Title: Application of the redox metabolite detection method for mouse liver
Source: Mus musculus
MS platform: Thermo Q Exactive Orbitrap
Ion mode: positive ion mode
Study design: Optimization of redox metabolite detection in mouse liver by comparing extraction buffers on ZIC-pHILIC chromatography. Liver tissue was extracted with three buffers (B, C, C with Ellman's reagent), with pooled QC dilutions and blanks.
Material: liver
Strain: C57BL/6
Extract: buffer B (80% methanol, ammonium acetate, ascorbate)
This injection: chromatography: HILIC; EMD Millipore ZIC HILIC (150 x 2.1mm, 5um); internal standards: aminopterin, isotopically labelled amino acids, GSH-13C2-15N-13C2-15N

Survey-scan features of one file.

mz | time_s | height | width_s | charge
184.108 | 482 | 2.3e4 | 9 | -
196.982 | 484 | 1.1e5 | 26 | -
423.085 | 484 | 8.1e4 | 12 | -
190.119 | 484 | 6.8e4 | 18 | -
174.992 | 484 | 6.2e4 | 80 | -
162.998 | 484 | 5.9e4 | 24 | -
203.103 | 484 | 4.9e4 | 12 | -
157.134 | 484 | 4.3e4 | 38 | -
128.071 | 484 | 3.9e4 | 44 | -
118.069 | 484 | 3.7e4 | 102 | -
213.064 | 484 | 3.4e4 | 12 | -
200.201 | 484 | 3.3e4 | 13 | -
477.398 | 484 | 2.9e4 | 32 | -
291.021 | 485 | 1.2e5 | 17 | -
302.087 | 485 | 1.1e5 | 15 | -
173.021 | 485 | 6.0e4 | 17 | -
292.115 | 485 | 4.5e4 | 14 | -
649.048 | 485 | 3.9e4 | 12 | -
614.482 | 485 | 3.6e4 | 15 | -
588.447 | 485 | 3.5e4 | 39 | -
178.131 | 485 | 3.3e4 | 12 | -
400.254 | 485 | 3.3e4 | 29 | -
154.086 | 485 | 2.8e4 | 27 | -
580.322 | 485 | 2.6e4 | 14 | -
347.014 | 485 | 2.3e4 | 14 | -
127.050 | 487 | 5.0e4 | 18 | -
449.040 | 487 | 5.0e4 | 15 | -
153.102 | 487 | 3.7e4 | 81 | -
275.124 | 487 | 3.5e4 | 9 | -
203.139 | 487 | 3.2e4 | 12 | -
309.227 | 487 | 3.1e4 | 30 | -
185.092 | 487 | 2.8e4 | 11 | -
99.055 | 487 | 2.7e4 | 56 | -
339.052 | 487 | 2.6e4 | 9 | -
119.085 | 488 | 1.2e5 | 74 | -
342.131 | 488 | 4.1e4 | 17 | -
156.102 | 488 | 3.7e4 | 14 | -
115.075 | 488 | 3.2e4 | 29 | -
361.034 | 488 | 3.2e4 | 14 | -
232.043 | 488 | 2.7e4 | 15 | -
